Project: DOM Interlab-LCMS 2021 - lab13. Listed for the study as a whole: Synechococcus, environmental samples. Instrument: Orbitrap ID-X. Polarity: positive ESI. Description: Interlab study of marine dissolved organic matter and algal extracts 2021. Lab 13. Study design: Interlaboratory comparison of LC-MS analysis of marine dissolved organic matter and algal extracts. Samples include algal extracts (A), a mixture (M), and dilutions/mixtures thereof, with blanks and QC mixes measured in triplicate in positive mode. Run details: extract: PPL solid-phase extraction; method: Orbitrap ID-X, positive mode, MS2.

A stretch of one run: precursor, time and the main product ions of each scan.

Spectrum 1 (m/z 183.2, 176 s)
strong (>30%): 114.1
medium (5-30%): 132.1 57.0 142.1 123.2 73.0 119.1 183.3 160.1 91.0 95.2 127.2 98.1
weak (<5%): 81.2 183.3 67.1 109.2 166.2

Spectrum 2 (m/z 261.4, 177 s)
strong (>30%): 261.4 86.2 132.2
medium (5-30%): 84.1 198.3 244.4 130.2 243.4 261.4
weak (<5%): 69.1 170.3 215.3 261.3 72.2 183.3 102.2 245.2

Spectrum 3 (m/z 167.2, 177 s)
strong (>30%): 85.0
medium (5-30%): 103.1 167.2 121.1 167.2 57.0 107.2 149.2 55.1 93.2 139.2 167.3
weak (<5%): 126.1 79.1 149.2 57.1 143.2 107.2

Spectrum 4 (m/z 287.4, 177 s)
strong (>30%): 287.4 75.1
medium (5-30%): 61.1 287.5 179.3 243.4 221.3 98.2 173.5 161.3
weak (<5%): 91.1 109.2 133.2 287.4 151.3 103.1 81.2 97.2

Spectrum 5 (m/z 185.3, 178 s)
strong (>30%): 85.0
medium (5-30%): 103.1 144.1 79.1 121.2 126.1 125.2 121.1 107.2 93.2 85.1 118.1 97.2 185.3
weak (<5%): 149.2 55.1 111.2 167.3

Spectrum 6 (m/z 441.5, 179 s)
strong (>30%): 441.5 283.4
medium (5-30%): 285.4 313.4
weak (<5%): 284.4 299.4 314.5 226.3 286.4 223.3 253.4 271.4 297.4 258.4 267.4 241.4 211.3 426.5

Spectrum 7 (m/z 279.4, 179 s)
strong (>30%): 279.4 219.3 279.4
medium (5-30%): 149.2 163.2 201.2 279.4 216.1 261.4 172.1 229.3
weak (<5%): 247.4 173.5 57.1 217.3 219.3 262.4 279.5

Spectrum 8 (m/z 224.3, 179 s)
strong (>30%): 114.1 224.4 142.1 224.4 93.2
medium (5-30%): 165.2 160.1 121.2 132.1 79.1 57.0 98.1 58.1 91.1 73.0 224.3 60.1
weak (<5%): 156.1

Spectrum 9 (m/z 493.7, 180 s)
strong (>30%): 204.3 138.2 186.3 168.2
medium (5-30%): 126.2 144.2 205.3 139.2 290.4 187.3
weak (<5%): 169.2 98.2 84.1 96.1

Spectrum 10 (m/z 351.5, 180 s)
strong (>30%): 351.5 351.5
medium (5-30%): 173.5 301.4 333.5 173.5 319.4 289.4 277.4 351.6 315.4 351.5 273.4 87.1 287.4 101.2 123.2 261.3

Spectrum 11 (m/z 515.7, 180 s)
strong (>30%): 515.7
medium (5-30%): 312.4 173.5
weak (<5%): 515.7 313.4 463.6 481.6 389.5 481.6 469.4 149.8 85.4 193.8 108.6 235.2 99.3 287.0 117.7

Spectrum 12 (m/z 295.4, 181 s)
strong (>30%): 295.4 295.5 277.4
medium (5-30%): 86.2 249.4 295.5 263.4 278.4 59.1 173.5 123.2 217.3 161.3 277.4 203.3 146.8 295.4 146.8

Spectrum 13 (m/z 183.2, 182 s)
strong (>30%): 114.1 132.1
medium (5-30%): 73.0 160.1 123.2 57.0 91.0 142.1 119.1 95.2 183.3 155.1 109.2 81.2
weak (<5%): 151.2 95.1 183.3 137.2

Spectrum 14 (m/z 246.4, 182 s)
strong (>30%): 125.2 246.4 142.2 184.3
medium (5-30%): 152.2 110.2 173.5 188.3 124.2 246.4 97.2 246.4 126.2 177.1
weak (<5%): 83.1 86.1 146.2 115.1

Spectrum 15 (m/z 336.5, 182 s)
strong (>30%): 226.3
medium (5-30%): 277.4 267.4 209.3 322.4 321.4 322.5 154.3 182.3 173.5 146.9 322.4 294.4 321.5 163.2 250.4 323.4 153.2

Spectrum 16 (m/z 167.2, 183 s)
strong (>30%): 85.0
medium (5-30%): 103.1 167.2 121.1 108.2 57.0 149.2 107.2 79.1 139.2 167.3 149.2 81.1 167.3 144.1 126.1
weak (<5%): 109.2 143.2

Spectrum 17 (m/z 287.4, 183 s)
strong (>30%): 287.4 75.1
medium (5-30%): 61.1 287.5 173.5 179.3 221.3 161.3 287.4 119.2
weak (<5%): 287.4 243.4 109.2 133.2 91.1 95.2 98.2 287.4

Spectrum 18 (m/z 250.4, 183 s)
strong (>30%): 103.1 89.1 87.1 133.2
medium (5-30%): 131.2 121.2 59.1 173.5 207.3 103.2 126.1 212.2 119.2 85.0 93.2 221.3
weak (<5%): 95.2 193.3

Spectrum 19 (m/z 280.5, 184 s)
strong (>30%): 280.5 280.4
medium (5-30%): 280.4 280.4 164.3 216.1
weak (<5%): 172.1 217.2 263.4 262.4 138.3 194.3 220.3 220.4 196.3 262.4 262.4 248.3

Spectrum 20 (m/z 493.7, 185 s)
strong (>30%): 138.2 204.3 186.3 168.2
medium (5-30%): 126.2 144.2 205.3 139.2 290.4
weak (<5%): 98.2 187.3 173.5 84.1 169.2 493.7 285.4

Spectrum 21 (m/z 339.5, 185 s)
strong (>30%): 339.5 226.3 339.5
medium (5-30%): 173.5 339.5 267.4 277.4 209.3 322.4 321.5 321.4 249.4 154.3 339.6 322.4 280.4 137.2
weak (<5%): 153.0

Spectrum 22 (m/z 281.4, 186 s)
strong (>30%): 281.4 281.5
medium (5-30%): 197.2 263.4 281.4 127.2 169.2 281.4 249.4 245.4 95.2 217.2 173.5 179.3 264.4 240.4 221.3 81.2

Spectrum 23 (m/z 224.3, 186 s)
strong (>30%): 114.1 224.4 160.1 132.1 224.4 93.2 142.1 165.2
medium (5-30%): 121.2 79.1 73.0 58.1 91.1 156.1 206.3 95.1 91.0 60.1

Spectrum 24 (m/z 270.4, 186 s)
strong (>30%): 103.1 89.1 270.4 207.3 133.2 253.4
medium (5-30%): 87.1 131.2 235.4 270.4 121.2 270.4 196.3 173.5 59.1 147.2 270.5 188.1

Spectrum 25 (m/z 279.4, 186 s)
strong (>30%): 279.4 279.4 219.3
medium (5-30%): 149.2 261.4 163.2 279.4 234.2 172.1
weak (<5%): 247.4 57.1 262.4 219.3 216.1 235.4 218.3 107.2 173.5

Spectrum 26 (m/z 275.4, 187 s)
strong (>30%): 275.4
medium (5-30%): 194.1 275.4 257.4 212.2 217.3 98.2 173.5
weak (<5%): 257.4 84.1 211.4 114.1 275.4 171.1 197.3 243.4 116.2 86.2

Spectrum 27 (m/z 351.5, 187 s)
strong (>30%): 351.5 351.5
medium (5-30%): 160.3 289.4 319.4 333.5 351.5 315.4 333.4 277.4 229.3 83.1 301.4 351.6 334.5 334.5 146.9 146.9

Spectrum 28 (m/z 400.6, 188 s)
strong (>30%): 155.2 173.2 169.2 111.2
medium (5-30%): 113.1 365.5 365.4 173.5 85.1 383.5 131.2 99.1 87.1 191.2 347.5 383.5 239.3 127.2

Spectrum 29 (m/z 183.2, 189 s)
strong (>30%): 114.1 132.1
medium (5-30%): 73.0 123.2 160.1 57.0 119.1 91.0 142.1 95.2 183.3 183.3 81.2 155.1 183.3 93.2
weak (<5%): 142.1 99.1

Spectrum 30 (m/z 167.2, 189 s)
strong (>30%): 85.0
medium (5-30%): 103.1 167.2 121.1 107.2 167.3 79.1 57.0 93.2 149.2
weak (<5%): 139.2 144.1 109.2 55.1 126.1 107.2 149.2 57.1

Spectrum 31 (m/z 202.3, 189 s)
strong (>30%): 185.3 149.2 121.2
medium (5-30%): 125.2 144.2 167.2 85.1 107.2 202.3 139.2 112.2 93.2 79.1 84.2 55.1 167.3 97.2 173.5

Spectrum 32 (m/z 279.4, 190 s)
strong (>30%): 279.4 279.4 219.3 261.4
medium (5-30%): 149.2 216.1 201.2 279.4 172.1 163.2 217.3
weak (<5%): 247.4 218.3 220.3 262.4 219.3 229.3 191.3

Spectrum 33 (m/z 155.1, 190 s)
strong (>30%): 155.3 73.1
medium (5-30%): 114.1 73.0 91.0 114.2 55.1 132.1 83.2 155.2
weak (<5%): 127.2 109.1 95.1 81.2 67.1 155.2 109.2 109.2

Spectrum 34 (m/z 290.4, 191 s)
strong (>30%): 138.2
medium (5-30%): 144.2 290.4 126.2 168.2 290.5 186.3 98.2 96.1 84.1
weak (<5%): 109.1 272.3 290.4 99.1 173.5 97.1 290.4 127.2

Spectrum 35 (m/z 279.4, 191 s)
strong (>30%): 263.4 173.5 124.2 231.3 197.2
medium (5-30%): 203.3 264.4 249.4 176.3 263.4 85.0 235.4 193.3 166.3 81.2 120.2 151.2 194.1

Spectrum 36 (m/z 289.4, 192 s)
strong (>30%): 271.3 289.4 138.2
medium (5-30%): 289.4 227.3 289.4 289.5 126.2 184.3 144.2 168.2 171.3 186.3 289.5 57.1 98.2 209.3
weak (<5%): 109.1

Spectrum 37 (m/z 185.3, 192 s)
strong (>30%): 85.0 121.2 149.2 85.1
medium (5-30%): 79.1 107.2 93.2 103.1 55.1 125.2 185.3 121.1 144.1 139.2 167.2 97.2 118.1 126.1

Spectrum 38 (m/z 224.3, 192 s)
strong (>30%): 114.1 224.4 142.1 224.4 93.2 165.2
medium (5-30%): 160.1 121.2 132.1 79.1 57.0 58.1 91.1 98.1 73.0 224.3
weak (<5%): 60.1 156.1

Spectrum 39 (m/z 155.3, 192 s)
strong (>30%): 114.2 155.3
medium (5-30%): 73.1
weak (<5%): 79.1 114.1 55.1 73.0 69.1 91.0 96.2 132.1

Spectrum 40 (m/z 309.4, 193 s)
strong (>30%): 309.5 59.1 309.5
medium (5-30%): 291.4 173.5 309.4 292.4 263.4 264.4 269.3 246.4 249.4 277.4 247.4 309.5 268.1 205.3 190.3

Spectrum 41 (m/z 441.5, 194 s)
strong (>30%): 441.5 283.4
medium (5-30%): 285.4 313.4
weak (<5%): 284.4 299.4 314.5 226.3 223.3 253.4 286.4 258.4 271.4 267.4 297.4 227.3 241.4 426.5

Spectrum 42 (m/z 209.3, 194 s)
strong (>30%): 85.0 89.1 209.3 59.1 133.2
medium (5-30%): 209.4 103.1 147.2 209.4 173.5 209.3 124.1 93.2 86.0 126.1 103.2 191.3 168.2

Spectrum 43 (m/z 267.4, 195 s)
strong (>30%): 267.4 267.4 124.2 222.4 235.3 235.4
medium (5-30%): 190.3 217.3 250.4 189.3 249.4 112.2 207.4 109.2 173.5 222.3 146.9
weak (<5%): 146.8

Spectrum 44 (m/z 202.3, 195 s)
strong (>30%): 185.3 149.2 121.2
medium (5-30%): 85.1 107.2 202.3 167.2 93.2 139.2 55.1 79.1
weak (<5%): 83.1 128.2 202.3 110.2 125.2 72.1 202.3

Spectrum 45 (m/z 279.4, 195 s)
strong (>30%): 279.4 279.4
medium (5-30%): 219.3 261.4 149.2 201.2 247.4 279.4 216.3 216.1
weak (<5%): 172.1 217.3 218.3 173.5 188.3 198.2 57.1 229.3

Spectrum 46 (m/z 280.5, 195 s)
strong (>30%): 280.5
medium (5-30%): 280.4 216.3 280.4 280.4 138.3 280.4 234.3
weak (<5%): 196.3 85.0 262.4 220.3 263.4 234.2 173.5 262.4 84.1 224.3

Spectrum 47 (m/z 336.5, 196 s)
strong (>30%): 336.5 336.5
medium (5-30%): 336.5 319.4 208.3 263.4 173.5
weak (<5%): 173.5 89.1 305.4 275.4 59.1 277.4 114.2 318.5 336.4 146.9 312.9

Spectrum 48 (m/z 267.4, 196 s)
strong (>30%): 267.4 267.4 124.2 222.4 235.3 235.4 190.3
medium (5-30%): 217.3 249.4 189.3 207.4 179.3 207.3 190.3 112.2 96.2 103.1
weak (<5%): 146.8

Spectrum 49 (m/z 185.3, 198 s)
strong (>30%): 85.0 121.2 149.2
medium (5-30%): 79.1 85.1 103.1 107.2 93.2 55.1 144.1 185.3 118.1 139.2 125.2 126.1 167.2 97.2 121.1

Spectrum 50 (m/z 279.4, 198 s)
strong (>30%): 279.4 279.4 219.3
medium (5-30%): 261.4 149.2 216.3 279.4 247.4 234.2 173.5 233.4
weak (<5%): 172.1 234.3 85.0 219.3 220.3 262.4 234.3

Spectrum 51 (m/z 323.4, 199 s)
strong (>30%): 323.5 323.4 323.5
medium (5-30%): 305.4 287.4 173.5 305.5 291.4 306.4 273.4 273.4 278.4 260.4 263.4 264.4
weak (<5%): 83.1 69.1 222.7

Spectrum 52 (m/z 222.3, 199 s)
strong (>30%): 222.3 222.4 91.1
medium (5-30%): 105.2 222.4 190.3 58.1 162.3 178.3 130.2 119.2 112.1 163.2 135.2 163.2 140.1 204.3
weak (<5%): 148.2

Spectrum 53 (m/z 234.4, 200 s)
strong (>30%): 234.4 110.2 202.3
medium (5-30%): 128.2 152.2 234.3 212.2 74.1 234.4 116.2 189.1 86.1 72.1 114.2 173.5 83.1 111.2 174.3

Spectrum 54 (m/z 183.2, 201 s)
strong (>30%): 114.1 132.1
medium (5-30%): 73.0 160.1 123.2 142.1 91.0 57.0 119.1 155.1 95.2 183.3
weak (<5%): 81.2 109.2 165.3 93.2 183.3 67.1

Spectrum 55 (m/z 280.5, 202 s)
strong (>30%): 280.5 280.4
medium (5-30%): 280.4 280.4 280.5 196.3 216.1 173.5
weak (<5%): 172.1 220.3 216.3 180.3 224.4 222.3 207.3 121.2 206.3 217.2

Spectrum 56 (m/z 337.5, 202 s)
strong (>30%): 321.5 322.4 307.4 321.4 262.4 173.5 322.4 295.4 153.2 146.8 276.4 114.2 250.4 146.9 232.3 220.3 203.3 146.9

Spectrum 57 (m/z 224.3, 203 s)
strong (>30%): 224.4 114.1 93.2 160.1 224.4 132.1 165.2 142.1
medium (5-30%): 121.2 79.1 58.1 91.1 73.0 206.3 156.1 224.3 60.1 178.1

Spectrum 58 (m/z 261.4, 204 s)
strong (>30%): 86.2 132.2 84.1
medium (5-30%): 198.3 261.4 244.4 130.2 261.4 261.4 173.5
weak (<5%): 142.2 243.4 86.1 173.1 169.3 261.4

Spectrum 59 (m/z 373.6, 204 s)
strong (>30%): 373.6 285.4
medium (5-30%): 358.5 339.4 373.5
weak (<5%): 373.5 286.4 373.5 172.3 339.5 321.4 298.4 299.5 244.3 293.4 311.4 291.4 146.9

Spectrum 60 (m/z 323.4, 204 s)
strong (>30%): 323.4 287.4
medium (5-30%): 323.5 305.4 273.4 323.5 255.3 291.4
weak (<5%): 305.5 288.4 218.3 231.3 219.3 291.4 263.4 173.5 246.2 169.2

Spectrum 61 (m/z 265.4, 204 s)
strong (>30%): 265.4 247.4 229.3 265.4
medium (5-30%): 247.4 221.3 265.5 201.3 219.3
weak (<5%): 203.3 233.3 173.5 248.4 220.3 233.4 247.4 173.1 155.1

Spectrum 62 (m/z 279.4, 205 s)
strong (>30%): 279.4 219.3
medium (5-30%): 279.4 149.2 261.4 279.4 234.2
weak (<5%): 172.1 173.5 247.4 219.3 233.4 173.5 201.2 201.3 262.4 261.3 109.2

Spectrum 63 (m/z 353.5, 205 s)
strong (>30%): 353.5 325.5
medium (5-30%): 212.3 353.5 307.5 184.3 335.5 173.5 336.4 353.6 335.5
weak (<5%): 167.2 249.1 326.5 240.3 308.5 321.4 85.1

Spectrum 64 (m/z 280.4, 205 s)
strong (>30%): 280.5 280.4
medium (5-30%): 280.4 280.4 196.3 280.5 216.1
weak (<5%): 220.3 172.1 262.4 262.4 180.3 220.4 224.4 149.2 220.3 262.4 121.2

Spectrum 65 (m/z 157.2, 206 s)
strong (>30%): 93.2 97.2 139.2 79.1 111.2 121.2
medium (5-30%): 95.1 91.1 69.1 157.2 55.1 67.1
weak (<5%): 95.2 81.1 105.1 53.1 55.1

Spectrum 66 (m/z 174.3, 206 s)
strong (>30%): 139.2 157.2 93.2 97.2 111.2
medium (5-30%): 79.1 121.2 69.1
weak (<5%): 114.2 174.3 95.1 174.3 95.2 91.1

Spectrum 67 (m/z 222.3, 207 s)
strong (>30%): 222.3 91.1 222.4 204.3
medium (5-30%): 222.4 190.3 176.3 58.1 148.2 161.2 112.1 178.3 135.2 130.2 162.3 105.2 119.2 147.2

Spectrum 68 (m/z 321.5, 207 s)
strong (>30%): 321.5 321.5
medium (5-30%): 303.4 321.4 259.4 303.4 304.4
weak (<5%): 247.4 289.4 321.5 275.4 261.4 173.5 290.4 243.4 278.4 146.8 146.9

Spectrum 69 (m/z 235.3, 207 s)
strong (>30%): 175.3 158.2 235.3
medium (5-30%): 130.2 132.2 157.2 235.4 217.3 218.3
weak (<5%): 212.2 235.4 186.2 189.1 194.1 175.3

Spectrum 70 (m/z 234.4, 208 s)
strong (>30%): 234.4
medium (5-30%): 175.3 174.3 202.3 158.2 110.2 202.3 212.2 234.3 128.2 130.2 234.4
weak (<5%): 132.2 189.1 152.2 74.1 116.2 194.1

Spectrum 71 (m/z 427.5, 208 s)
strong (>30%): 427.5 269.4
medium (5-30%): 271.4 129.2 173.5 427.6 85.2 299.4 111.2 427.6 147.2 71.2 101.2
weak (<5%): 270.4 285.4 212.3 300.4 269.5

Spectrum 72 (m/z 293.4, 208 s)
strong (>30%): 293.4
medium (5-30%): 275.4 293.4 293.5 167.2 231.4 293.2 247.4 257.4 120.2 275.4
weak (<5%): 205.3 276.4 276.4 173.5 247.4 212.2 249.2

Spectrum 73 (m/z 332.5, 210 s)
strong (>30%): 315.4 301.4 86.1 283.4 111.2 202.3
medium (5-30%): 173.5 125.2 83.1 273.4 255.4 128.2 184.3 206.3 142.2 241.3 98.2 251.1

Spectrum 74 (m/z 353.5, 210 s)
strong (>30%): 353.5 325.5
medium (5-30%): 212.3 184.3 307.5 353.5 335.5 353.6 167.2
weak (<5%): 321.4 335.5 308.5 195.3 336.4 249.1 240.3 222.3 146.8
